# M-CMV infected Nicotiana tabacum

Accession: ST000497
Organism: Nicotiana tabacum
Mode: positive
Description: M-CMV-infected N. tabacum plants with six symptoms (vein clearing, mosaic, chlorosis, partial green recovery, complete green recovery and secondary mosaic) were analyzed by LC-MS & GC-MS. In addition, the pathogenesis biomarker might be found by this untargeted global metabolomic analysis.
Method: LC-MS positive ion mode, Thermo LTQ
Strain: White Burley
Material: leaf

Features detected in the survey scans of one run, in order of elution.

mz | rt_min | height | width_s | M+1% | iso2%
367.3 | 3.60 | 1.6e4 | 1 | - | -
871.5 | 3.60 | 1.5e4 | 3 | - | -
283.2 | 3.60 | 1.5e4 | 3 | - | -
512.3 | 3.60 | 1.4e4 | 6 | - | -
988.5 | 3.60 | 1.4e4 | 2 | - | -
382.2 | 3.61 | 7.0e4 | 3 | - | -
450.3 | 3.61 | 4.3e4 | 3 | 42 | -
331.2 | 3.61 | 4.1e4 | 3 | - | -
347.3 | 3.61 | 3.9e4 | 4 | - | -
254.1 | 3.61 | 3.4e4 | 2 | - | -
300.4 | 3.61 | 3.1e4 | 2 | - | -
340.3 | 3.61 | 2.7e4 | 3 | - | -
405.2 | 3.61 | 2.4e4 | 4 | - | -
293.3 | 3.61 | 2.2e4 | 3 | - | -
462.8 | 3.61 | 2.1e4 | 2 | - | -
420.3 | 3.61 | 2.0e4 | 2 | - | -
598.0 | 3.61 | 2.0e4 | 2 | 51 | -
617.2 | 3.61 | 1.9e4 | 2 | - | -
456.7 | 3.61 | 1.9e4 | 3 | - | -
818.5 | 3.61 | 1.9e4 | 2 | - | -
458.4 | 3.61 | 1.7e4 | 4 | - | -
435.4 | 3.61 | 1.6e4 | 3 | - | -
805.1 | 3.61 | 1.6e4 | 2 | - | -
269.2 | 3.61 | 1.4e4 | 8 | - | -
618.4 | 3.61 | 1.4e4 | 2 | - | -
134.2 | 3.61 | 6.3e4 | 3 | - | -
520.2 | 3.61 | 4.3e4 | 2 | - | -
525.5 | 3.61 | 3.7e4 | 2 | - | -
450.6 | 3.61 | 3.0e4 | 4 | - | -
342.4 | 3.61 | 2.7e4 | 4 | - | -
483.2 | 3.61 | 2.6e4 | 2 | - | -
330.2 | 3.61 | 2.5e4 | 3 | - | -
297.2 | 3.61 | 2.1e4 | 2 | - | -
412.4 | 3.61 | 2.1e4 | 4 | - | -
444.3 | 3.61 | 2.0e4 | 4 | - | -
332.3 | 3.61 | 1.6e4 | 6 | - | -
514.4 | 3.61 | 1.6e4 | 4 | - | -
600.1 | 3.61 | 1.6e4 | 3 | - | -
487.4 | 3.62 | 5.0e4 | 2 | 26 | -
482.1 | 3.62 | 4.2e4 | 2 | - | -
106.0 | 3.62 | 3.5e4 | 2 | - | -
273.3 | 3.62 | 2.1e4 | 4 | - | -
616.2 | 3.62 | 1.4e4 | 2 | - | -
174.2 | 3.63 | 4.3e4 | 3 | - | -
285.2 | 3.63 | 3.5e4 | 2 | - | -
292.3 | 3.63 | 2.4e4 | 4 | - | -
696.7 | 3.63 | 2.3e4 | 2 | - | -
699.7 | 3.63 | 1.8e4 | 3 | - | -
527.5 | 3.63 | 1.7e4 | 4 | - | -
140.1 | 3.63 | 1.6e4 | 4 | - | -
98.9 | 3.63 | 1.6e4 | 124 | - | -
357.3 | 3.63 | 7.6e4 | 2 | 35 | -
380.3 | 3.63 | 3.9e4 | 3 | - | -
260.2 | 3.63 | 2.5e4 | 3 | - | -
722.5 | 3.63 | 2.3e4 | 2 | 51 | -
130.1 | 3.63 | 2.2e4 | 4 | - | -
329.4 | 3.63 | 1.7e4 | 5 | - | -
175.1 | 3.63 | 1.4e4 | 24 | - | -
225.2 | 3.64 | 2.4e4 | 6 | - | -
92.3 | 3.64 | 2.4e4 | 4 | - | -
364.4 | 3.64 | 2.1e4 | 6 | - | -
244.1 | 3.64 | 2.1e4 | 3 | - | -
222.2 | 3.65 | 7.3e4 | 2 | - | -
379.4 | 3.65 | 7.0e4 | 6 | - | -
244.3 | 3.65 | 2.5e4 | 4 | - | -
343.3 | 3.65 | 1.9e4 | 2 | - | -
516.2 | 3.66 | 2.1e4 | 3 | - | -
505.3 | 3.66 | 1.4e4 | 5 | - | -
306.3 | 3.66 | 3.7e4 | 2 | 34 | -
327.3 | 3.66 | 3.2e4 | 2 | - | -
350.3 | 3.66 | 2.8e4 | 3 | - | -
299.2 | 3.66 | 2.6e4 | 2 | - | -
300.2 | 3.66 | 2.0e4 | 3 | - | -
290.3 | 3.67 | 1.7e4 | 3 | - | -
839.4 | 3.68 | 4.8e4 | 2 | 58 | 19
519.3 | 3.68 | 3.8e4 | 7 | - | -
411.5 | 3.68 | 2.9e4 | 4 | - | -
750.3 | 3.68 | 2.4e4 | 3 | - | -
861.6 | 3.68 | 1.5e4 | 2 | - | -
164.2 | 3.68 | 5.4e4 | 12 | - | -
480.2 | 3.68 | 5.4e4 | 2 | 23 | -
411.3 | 3.68 | 2.5e4 | 2 | - | -
406.3 | 3.68 | 1.8e4 | 2 | - | -
388.3 | 3.69 | 5.9e4 | 2 | - | -
378.3 | 3.69 | 2.8e4 | 3 | - | -
334.2 | 3.69 | 2.3e4 | 3 | - | -
208.2 | 3.69 | 2.1e4 | 3 | - | -
143.1 | 3.69 | 1.9e4 | 59 | - | -
354.3 | 3.69 | 1.8e4 | 4 | - | -
253.2 | 3.69 | 1.7e4 | 3 | - | -
276.2 | 3.69 | 1.7e4 | 5 | - | -
461.6 | 3.69 | 1.6e4 | 7 | - | -
469.3 | 3.69 | 1.5e4 | 4 | - | -
434.2 | 3.70 | 8.3e4 | 2 | 26 | 13
686.3 | 3.70 | 7.7e4 | 3 | 38 | 14
439.4 | 3.70 | 3.5e4 | 3 | 47 | -
230.1 | 3.70 | 1.9e4 | 3 | - | -
468.3 | 3.70 | 1.8e4 | 6 | - | -
148.1 | 3.70 | 1.7e4 | 34 | - | -
740.5 | 3.70 | 1.4e4 | 2 | 63 | -
124.0 | 3.71 | 3.7e4 | 33 | - | -
145.1 | 3.71 | 3.2e4 | 4 | - | -
162.1 | 3.71 | 2.1e4 | 5 | - | -
708.5 | 3.71 | 1.9e4 | 4 | 40 | -
685.7 | 3.71 | 1.6e4 | 4 | - | -
236.1 | 3.71 | 6.1e4 | 3 | 28 | -
129.1 | 3.71 | 2.3e4 | 23 | - | -
272.1 | 3.71 | 1.9e4 | 10 | - | -
241.2 | 3.71 | 1.8e4 | 3 | - | -
350.4 | 3.73 | 2.4e4 | 2 | - | -
604.4 | 3.73 | 1.5e4 | 2 | 58 | -
446.4 | 3.74 | 2.3e4 | 5 | - | -
336.4 | 3.74 | 4.4e4 | 2 | - | -
370.5 | 3.74 | 2.7e4 | 4 | - | -
545.6 | 3.74 | 1.6e4 | 3 | - | -
326.2 | 3.74 | 1.6e4 | 7 | - | -
521.6 | 3.75 | 4.3e4 | 3 | - | -
209.1 | 3.75 | 3.5e4 | 2 | - | -
262.1 | 3.75 | 3.3e4 | 2 | - | -
365.4 | 3.75 | 1.8e4 | 2 | - | -
520.7 | 3.75 | 1.8e4 | 4 | - | -
176.2 | 3.76 | 2.4e4 | 4 | - | -
384.4 | 3.76 | 1.6e4 | 9 | - | -
401.4 | 3.76 | 6.4e4 | 2 | - | -
402.0 | 3.76 | 2.9e4 | 2 | 23 | -
455.4 | 3.76 | 1.7e4 | 8 | - | -
270.2 | 3.77 | 3.4e4 | 3 | - | -
245.2 | 3.77 | 1.7e4 | 3 | - | -
105.9 | 3.78 | 7.1e4 | 17 | - | -
116.0 | 3.78 | 5.8e4 | 74 | - | -
294.3 | 3.78 | 3.3e4 | 2 | - | -
347.3 | 3.78 | 3.2e4 | 3 | - | -
244.2 | 3.78 | 2.7e4 | 3 | - | -
239.2 | 3.78 | 2.4e4 | 5 | - | -
114.1 | 3.78 | 2.2e4 | 59 | - | -
346.3 | 3.78 | 2.2e4 | 2 | - | -
861.6 | 3.78 | 1.5e4 | 2 | 63 | -
236.1 | 3.79 | 7.2e4 | 2 | - | -
186.1 | 3.79 | 3.3e4 | 24 | - | -
492.5 | 3.79 | 2.6e4 | 3 | - | -
493.5 | 3.79 | 2.4e4 | 2 | - | -
241.2 | 3.79 | 2.2e4 | 3 | - | -
309.3 | 3.79 | 2.2e4 | 5 | - | -
457.5 | 3.79 | 2.1e4 | 3 | - | -
362.3 | 3.79 | 2.1e4 | 2 | - | -
823.3 | 3.79 | 1.8e4 | 5 | - | -
431.5 | 3.79 | 1.7e4 | 5 | - | -
540.4 | 3.79 | 1.6e4 | 10 | - | -
296.1 | 3.80 | 4.5e4 | 3 | - | -
264.2 | 3.80 | 3.3e4 | 4 | 30 | -
269.3 | 3.80 | 2.0e4 | 4 | - | -
226.2 | 3.80 | 1.5e4 | 7 | - | -
225.2 | 3.81 | 3.1e4 | 3 | - | -
504.1 | 3.81 | 2.4e4 | 4 | - | -
416.4 | 3.81 | 1.7e4 | 4 | - | -
601.5 | 3.81 | 1.4e4 | 4 | - | -
316.1 | 3.82 | 7.1e4 | 2 | 22 | -
321.3 | 3.82 | 4.8e4 | 2 | - | -
423.5 | 3.82 | 5.5e4 | 2 | - | -
262.1 | 3.82 | 2.6e4 | 2 | - | -
267.3 | 3.82 | 1.6e4 | 3 | - | -
167.1 | 3.83 | 8.1e4 | 2 | - | -
534.1 | 3.83 | 7.0e4 | 2 | 39 | -
172.1 | 3.83 | 4.1e4 | 2 | - | -
298.4 | 3.83 | 2.8e4 | 2 | - | -
539.4 | 3.83 | 2.7e4 | 3 | - | -
300.1 | 3.83 | 2.4e4 | 3 | - | -
430.4 | 3.83 | 2.4e4 | 4 | - | -
86.2 | 3.83 | 1.6e4 | 19 | - | -
927.5 | 3.83 | 1.5e4 | 2 | - | -
283.3 | 3.83 | 1.4e4 | 4 | - | -
526.5 | 3.83 | 1.4e4 | 9 | - | -
859.5 | 3.83 | 1.4e4 | 5 | - | -
149.1 | 3.84 | 5.2e4 | 3 | - | -
393.3 | 3.84 | 4.5e4 | 2 | - | -
371.2 | 3.84 | 3.7e4 | 2 | - | -
313.2 | 3.84 | 1.6e4 | 3 | - | -
278.5 | 3.84 | 6.2e4 | 11 | - | -
688.1 | 3.84 | 1.8e4 | 2 | 57 | -
256.2 | 3.85 | 3.5e4 | 2 | - | -
258.1 | 3.85 | 2.2e4 | 3 | - | -
379.3 | 3.85 | 1.9e4 | 4 | - | -
345.3 | 3.85 | 1.9e4 | 3 | - | -
378.2 | 3.86 | 4.0e4 | 2 | - | -
377.2 | 3.86 | 3.8e4 | 2 | - | -
361.3 | 3.86 | 2.5e4 | 3 | - | -
360.3 | 3.86 | 2.3e4 | 2 | - | -
271.3 | 3.86 | 2.0e4 | 7 | - | -
320.3 | 3.86 | 1.8e4 | 3 | - | -
383.4 | 3.86 | 1.7e4 | 6 | - | -
821.4 | 3.86 | 1.5e4 | 3 | - | -
319.2 | 3.87 | 4.7e4 | 3 | - | -
232.1 | 3.87 | 2.2e4 | 6 | - | -
259.1 | 3.87 | 2.1e4 | 3 | - | -
376.3 | 3.87 | 2.1e4 | 4 | - | -
445.4 | 3.87 | 7.5e4 | 2 | 40 | -
956.0 | 3.87 | 1.6e4 | 3 | 62 | -
520.2 | 3.88 | 6.3e4 | 2 | 39 | -
666.3 | 3.88 | 4.9e4 | 2 | 31 | -
525.5 | 3.88 | 2.5e4 | 3 | - | -
